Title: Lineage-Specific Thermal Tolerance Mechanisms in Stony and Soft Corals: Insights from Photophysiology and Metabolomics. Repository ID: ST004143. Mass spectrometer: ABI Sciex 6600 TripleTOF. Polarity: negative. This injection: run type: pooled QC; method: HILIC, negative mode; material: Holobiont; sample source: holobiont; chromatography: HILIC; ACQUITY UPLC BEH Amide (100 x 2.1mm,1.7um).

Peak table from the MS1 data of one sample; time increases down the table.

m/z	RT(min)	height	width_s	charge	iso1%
760.516	2.29	2.3e3	3	-	-
561.326	2.29	2.3e3	6	-	-
909.562	2.30	1.3e4	7	1	77
872.588	2.30	6.9e3	7	-	-
823.958	2.30	4.9e3	5	-	-
926.644	2.30	4.9e3	8	-	-
902.576	2.30	4.4e3	5	-	-
947.544	2.30	2.6e3	3	-	-
788.523	2.31	1.5e4	5	1	49
908.598	2.31	7.8e3	6	-	-
941.617	2.31	5.3e3	7	1	70
730.465	2.31	3.8e3	5	-	-
821.950	2.31	2.5e3	3	-	-
619.372	2.32	2.3e4	5	-	-
810.565	2.32	1.8e4	6	1	73
871.602	2.32	1.0e4	8	-	-
913.584	2.32	7.4e3	8	1	53
809.581	2.32	7.4e3	9	-	-
924.622	2.32	4.6e3	3	-	-
276.097	2.32	2.3e3	6	-	-
842.588	2.33	4.1e4	5	1	48
794.570	2.33	3.2e4	5	1	51
521.287	2.33	1.6e4	10	1	25
782.538	2.33	1.1e4	6	1	58
767.535	2.33	8.4e3	10	1	72
671.512	2.33	8.1e3	17	1	39
836.564	2.33	8.1e3	8	-	-
641.501	2.33	5.5e3	10	1	38
762.508	2.33	5.1e3	3	-	-
969.579	2.33	4.8e3	6	-	-
679.469	2.33	4.0e3	3	-	-
607.369	2.33	3.7e3	8	-	-
873.594	2.33	3.6e3	8	-	-
683.554	2.33	3.4e3	3	-	-
694.478	2.33	3.3e3	3	-	-
756.582	2.33	3.0e3	5	-	-
267.098	2.33	2.8e3	11	-	-
283.129	2.33	2.7e3	10	-	-
695.481	2.33	2.6e3	3	-	-
419.110	2.33	2.3e3	6	-	-
740.516	2.34	7.1e3	4	-	-
673.491	2.34	3.4e3	5	-	-
655.482	2.34	3.1e3	14	-	-
700.525	2.34	2.4e3	4	-	-
754.502	2.35	1.3e4	4	1	47
250.144	2.35	5.6e3	99	-	-
739.508	2.35	5.6e3	5	-	-
886.615	2.35	5.5e3	8	1	44
160.043	2.35	4.7e3	7	-	-
281.077	2.35	3.2e3	4	-	-
806.591	2.36	3.2e4	4	1	47
353.232	2.36	2.3e4	24	1	22
613.229	2.36	2.3e4	5	1	54
821.573	2.36	9.0e3	4	-	-
785.552	2.36	4.9e3	7	-	-
655.520	2.36	4.4e3	6	-	-
742.535	2.36	4.4e3	3	-	-
187.054	2.36	4.4e3	7	-	-
728.555	2.36	4.1e3	5	-	-
669.495	2.36	3.6e3	5	-	-
900.600	2.36	3.4e3	7	-	-
307.102	2.36	2.7e3	5	-	-
374.073	2.36	2.4e3	18	-	-
776.579	2.37	3.9e4	5	1	48
527.253	2.37	2.4e4	9	1	27
793.554	2.37	1.2e4	7	-	-
766.536	2.37	1.1e4	5	-	-
607.182	2.37	9.5e3	7	-	-
786.541	2.37	5.8e3	5	-	-
874.593	2.37	4.4e3	6	-	-
730.572	2.37	3.5e3	4	-	-
744.549	2.37	3.2e3	3	-	-
545.287	2.37	2.9e3	22	-	-
60.017	2.37	2.9e3	38	-	-
479.277	2.37	2.6e3	12	-	-
626.346	2.37	2.5e3	7	-	-
355.247	2.37	2.4e3	15	-	-
438.286	2.37	2.3e3	12	-	-
605.355	2.39	9.0e3	12	-	-
494.323	2.39	8.3e3	4	-	-
578.337	2.39	5.4e3	7	1	30
789.549	2.39	4.5e3	3	-	-
604.261	2.39	3.9e3	5	-	-
245.092	2.39	3.7e3	12	-	-
603.342	2.39	2.9e3	9	-	-
660.510	2.39	2.1e3	7	-	-
784.547	2.40	1.0e4	6	-	-
173.004	2.40	6.4e3	10	-	-
251.052	2.40	4.8e3	6	-	-
1147.588	2.40	4.1e3	3	1	91
218.007	2.40	3.9e3	6	-	-
609.185	2.40	3.7e3	7	-	-
623.358	2.40	3.0e3	5	-	-
580.358	2.40	2.8e3	3	-	-
647.369	2.40	2.6e3	5	-	-
358.124	2.40	2.6e3	3	-	-
543.181	2.40	2.5e3	7	-	-
601.270	2.40	2.5e3	10	-	-
584.209	2.40	2.5e3	3	-	-
772.512	2.41	4.3e4	4	1	42
